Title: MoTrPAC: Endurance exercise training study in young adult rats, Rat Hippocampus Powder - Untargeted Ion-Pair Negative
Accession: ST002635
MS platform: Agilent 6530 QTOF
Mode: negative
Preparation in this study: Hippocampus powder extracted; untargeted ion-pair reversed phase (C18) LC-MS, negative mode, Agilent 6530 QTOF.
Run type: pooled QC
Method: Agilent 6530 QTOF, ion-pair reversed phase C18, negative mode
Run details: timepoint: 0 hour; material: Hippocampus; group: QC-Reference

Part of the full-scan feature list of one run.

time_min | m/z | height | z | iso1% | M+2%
6.64 | 443.074 | 4.2e3 | 1 | 22 | -
6.64 | 92.929 | 4.0e3 | - | - | -
6.65 | 130.945 | 8.2e3 | - | - | -
6.65 | 203.083 | 6.7e3 | - | - | -
6.65 | 429.155 | 3.8e3 | - | - | -
6.70 | 422.998 | 4.1e3 | 1 | 16 | -
6.80 | 103.041 | 8.2e3 | - | - | -
6.80 | 387.059 | 6.3e3 | - | - | -
6.80 | 305.056 | 5.3e3 | - | - | -
6.80 | 423.067 | 5.3e3 | - | - | -
6.80 | 565.059 | 4.0e3 | - | - | -
6.80 | 445.046 | 3.6e3 | - | - | -
6.82 | 475.111 | 1.6e4 | 1 | 21 | -
6.82 | 431.085 | 1.4e4 | 1 | 21 | -
6.82 | 229.070 | 1.4e4 | - | - | -
6.82 | 355.099 | 1.2e4 | - | - | -
6.82 | 557.115 | 1.1e4 | 1 | 18 | -
6.82 | 349.082 | 9.4e3 | 1 | 18 | -
6.82 | 437.102 | 9.4e3 | 1 | 19 | -
6.82 | 493.084 | 8.8e3 | 1 | 33 | -
6.82 | 389.037 | 8.1e3 | 1 | 18 | 41
6.82 | 601.139 | 7.9e3 | - | - | -
6.82 | 619.114 | 7.2e3 | 1 | 28 | 51
6.82 | 513.087 | 6.9e3 | 1 | 20 | -
6.82 | 469.060 | 4.7e3 | - | - | -
6.82 | 683.144 | 4.6e3 | 1 | 22 | -
6.82 | 575.085 | 4.0e3 | - | - | -
6.82 | 543.082 | 3.8e3 | - | - | -
6.82 | 563.132 | 3.7e3 | - | - | -
6.82 | 449.058 | 3.4e3 | - | - | -
6.83 | 481.128 | 1.1e4 | 1 | 20 | -
6.83 | 393.075 | 3.8e3 | - | - | -
6.88 | 80.917 | 1.5e4 | - | - | -
6.88 | 78.919 | 1.3e4 | - | - | -
6.88 | 306.076 | 9.3e3 | 1 | 23 | -
6.88 | 635.142 | 7.6e3 | 1 | 30 | -
6.88 | 180.842 | 4.3e3 | - | - | -
6.88 | 178.844 | 4.1e3 | - | - | -
6.88 | 454.088 | 3.5e3 | - | - | -
6.90 | 328.059 | 4.2e3 | - | - | -
6.93 | 132.924 | 3.9e3 | - | - | -
6.95 | 526.171 | 4.2e3 | 1 | 29 | -
7.07 | 422.998 | 6.6e3 | 1 | 16 | -
7.12 | 505.001 | 8.0e3 | - | - | -
7.12 | 587.004 | 4.7e3 | 1 | 29 | -
7.18 | 468.130 | 3.6e3 | 1 | 42 | -
7.20 | 662.102 | 1.5e5 | 1 | 26 | 6
7.20 | 540.054 | 8.3e4 | 1 | 22 | 5
7.20 | 744.104 | 2.5e4 | 1 | 28 | 9
7.20 | 684.084 | 1.9e4 | 1 | 26 | 7
7.20 | 760.074 | 1.1e4 | 1 | 33 | -
7.20 | 644.039 | 1.1e4 | 1 | 23 | 8
7.20 | 993.656 | 9.9e3 | 1 | 40 | -
7.20 | 720.054 | 8.3e3 | 1 | 20 | 30
7.20 | 562.036 | 7.5e3 | 1 | 24 | -
7.20 | 1004.647 | 5.3e3 | 2 | 84 | -
7.20 | 747.081 | 4.9e3 | 1 | 25 | -
7.20 | 1015.638 | 4.1e3 | 1 | 45 | -
7.22 | 994.158 | 5.7e3 | 2 | 68 | -
7.22 | 762.029 | 5.6e3 | 1 | 52 | 16
7.22 | 726.043 | 5.1e3 | - | - | -
7.22 | 662.604 | 5.0e3 | - | - | -
7.22 | 725.097 | 4.3e3 | 1 | 46 | -
7.65 | 480.984 | 4.1e3 | - | - | -
7.68 | 505.000 | 7.4e3 | - | - | -
7.70 | 463.012 | 5.5e3 | 1 | 14 | -
7.70 | 587.004 | 5.2e3 | - | - | -
7.73 | 422.998 | 5.5e3 | - | - | -
7.80 | 146.966 | 1.2e4 | - | - | -
7.92 | 647.065 | 5.0e3 | 1 | 25 | 13
8.03 | 347.040 | 3.5e3 | - | - | -
8.53 | 450.041 | 4.8e3 | - | - | -
8.53 | 516.011 | 3.5e3 | 1 | 21 | -
8.55 | 693.119 | 1.0e5 | 1 | 23 | 6
8.55 | 346.056 | 5.1e4 | 1 | 15 | 3
8.55 | 715.101 | 3.3e4 | 1 | 25 | 6
8.55 | 1040.181 | 2.1e4 | 1 | 39 | 11
8.55 | 1062.163 | 2.0e4 | 1 | 40 | 17
8.55 | 431.034 | 1.5e4 | 1 | 13 | 7
8.55 | 1084.146 | 1.4e4 | 1 | 39 | 14
8.55 | 800.078 | 9.2e3 | 1 | 32 | 8
8.55 | 708.137 | 7.3e3 | 1 | 16 | -
8.55 | 510.062 | 5.3e3 | - | - | -
8.55 | 532.043 | 5.0e3 | 1 | 15 | -
8.55 | 1169.123 | 4.7e3 | 1 | 45 | 17
8.55 | 737.082 | 4.6e3 | 1 | 26 | -
8.55 | 513.036 | 4.2e3 | 1 | 21 | -
8.55 | 885.055 | 3.8e3 | 1 | 41 | -
8.55 | 565.167 | 3.7e3 | 1 | 28 | -
8.55 | 445.982 | 3.5e3 | - | - | -
8.56 | 428.059 | 1.3e4 | 1 | 22 | -
8.58 | 1011.309 | 3.5e3 | 1 | 48 | 17
8.66 | 61.989 | 8.7e3 | - | - | -
9.05 | 677.091 | 4.4e3 | - | - | -
9.06 | 611.146 | 5.4e5 | 1 | 27 | 13
9.06 | 633.127 | 9.6e4 | 1 | 29 | 14
9.06 | 711.070 | 5.3e3 | 1 | 37 | 23
9.06 | 740.086 | 3.7e3 | 1 | 32 | -
9.08 | 655.109 | 2.3e4 | 1 | 30 | 15
9.10 | 982.991 | 2.2e5 | 1 | 20 | 4
